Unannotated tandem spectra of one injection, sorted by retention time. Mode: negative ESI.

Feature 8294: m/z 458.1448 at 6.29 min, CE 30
strong (>30%): 426.1554
medium (5-30%): 59.0138 61.9884 100.0147 135.0844 159.8941 169.0880 365.1656 427.1603

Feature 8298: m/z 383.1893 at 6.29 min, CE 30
strong (>30%): 116.9283 383.1884
medium (5-30%): 242.1244 283.2614 288.8383

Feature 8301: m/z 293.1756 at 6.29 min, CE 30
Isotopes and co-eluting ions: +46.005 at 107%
strong (>30%): 51.2140 52.6288 67.4740 113.6069 119.0640 193.1596 270.4790 281.4908 293.1776

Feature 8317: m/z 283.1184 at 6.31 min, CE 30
strong (>30%): 283.2643
weak (<5%): 283.1826

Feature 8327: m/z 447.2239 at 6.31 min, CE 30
strong (>30%): 59.0137 141.0169 283.2642 365.2689
medium (5-30%): 283.3015 442.7470

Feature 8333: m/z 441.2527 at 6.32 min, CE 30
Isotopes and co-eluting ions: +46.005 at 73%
strong (>30%): 441.2515
medium (5-30%): 59.0140 283.2639

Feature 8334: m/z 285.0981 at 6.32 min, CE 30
strong (>30%): 59.0137

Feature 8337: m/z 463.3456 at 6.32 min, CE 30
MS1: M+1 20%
strong (>30%): 61.9884 283.2636 284.2666
medium (5-30%): 59.0141 115.1431

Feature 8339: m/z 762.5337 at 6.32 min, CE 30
strong (>30%): 762.5342
medium (5-30%): 84.7270 88.6481 94.1596 155.4007 162.0240 295.0078 298.5584

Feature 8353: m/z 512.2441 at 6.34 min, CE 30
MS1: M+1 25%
strong (>30%): 59.0138 61.9885 283.2653 512.2468
medium (5-30%): 79.8751 172.1259 195.7872

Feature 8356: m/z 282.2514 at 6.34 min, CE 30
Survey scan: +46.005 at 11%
strong (>30%): 282.2519
medium (5-30%): 68.3087 91.9057 198.6184 213.3255

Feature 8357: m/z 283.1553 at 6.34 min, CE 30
strong (>30%): 283.2643

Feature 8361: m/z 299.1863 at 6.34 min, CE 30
strong (>30%): 59.0138 87.0090 97.0768 190.0865 217.0041 299.1881

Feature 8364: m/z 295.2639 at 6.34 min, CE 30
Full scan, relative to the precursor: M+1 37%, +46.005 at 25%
strong (>30%): 295.2654
medium (5-30%): 213.1513 215.9812 218.8076 253.8033

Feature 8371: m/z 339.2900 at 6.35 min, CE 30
strong (>30%): 339.2878
medium (5-30%): 339.3350 4531.8237

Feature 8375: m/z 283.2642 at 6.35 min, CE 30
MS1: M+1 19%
strong (>30%): 283.2643
weak (<5%): 283.1832 283.3292 283.3465

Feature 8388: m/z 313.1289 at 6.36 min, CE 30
strong (>30%): 59.0137
medium (5-30%): 313.1264

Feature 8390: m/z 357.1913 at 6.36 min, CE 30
strong (>30%): 59.0138 70.9137 87.0086 113.0609 143.0719 216.9114 335.3679 357.1885

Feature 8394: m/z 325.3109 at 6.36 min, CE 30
strong (>30%): 325.3134
medium (5-30%): 50.8825 64.1156 98.7035 224.4470 235.6165 281.2126

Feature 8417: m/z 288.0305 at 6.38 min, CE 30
strong (>30%): 59.0138
medium (5-30%): 203.9729 227.9734
weak (<5%): 185.9632 228.9801

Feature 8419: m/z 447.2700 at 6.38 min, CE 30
strong (>30%): 59.0139 141.0167 283.2650 365.2672
medium (5-30%): 138.8803 263.3242 381.8000

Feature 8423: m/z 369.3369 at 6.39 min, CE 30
strong (>30%): 369.3420
medium (5-30%): 59.0138 99.0090 174.8783 323.3298

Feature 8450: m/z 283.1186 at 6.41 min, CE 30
strong (>30%): 283.2643
weak (<5%): 282.2509 283.1979 283.3286 283.3468

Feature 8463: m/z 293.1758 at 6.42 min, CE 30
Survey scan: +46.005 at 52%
strong (>30%): 60.5256 92.5583 99.0592 155.2794 193.1598 293.1780

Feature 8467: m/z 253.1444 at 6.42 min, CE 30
strong (>30%): 209.1547
medium (5-30%): 253.1438

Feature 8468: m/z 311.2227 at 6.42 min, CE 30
strong (>30%): 202.0570 311.2222

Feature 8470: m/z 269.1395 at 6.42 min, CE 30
strong (>30%): 167.0473

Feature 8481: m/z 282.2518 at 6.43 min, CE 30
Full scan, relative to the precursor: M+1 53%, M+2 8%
strong (>30%): 282.2519
medium (5-30%): 52.8752 58.0726 65.7474 81.6794

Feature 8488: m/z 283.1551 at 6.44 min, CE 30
strong (>30%): 283.2643
weak (<5%): 283.1839 283.1989 283.3297 283.3469

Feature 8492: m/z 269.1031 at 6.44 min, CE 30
strong (>30%): 72.9933 121.0797 143.1680 217.8960

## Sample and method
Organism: Caenorhabditis elegans
Mass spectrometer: Thermo Orbitrap ID-X Tribrid
Run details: method: negative mode lipidomics, C18; medium: NGM plates with OP50, 51 mM NaCl; material: whole worms (day 1 adults); time: day 1 adult; genotype: osm-8(dr170) ptr-23(dr180) double mutant; sample source: C.Elegans tissue
Project: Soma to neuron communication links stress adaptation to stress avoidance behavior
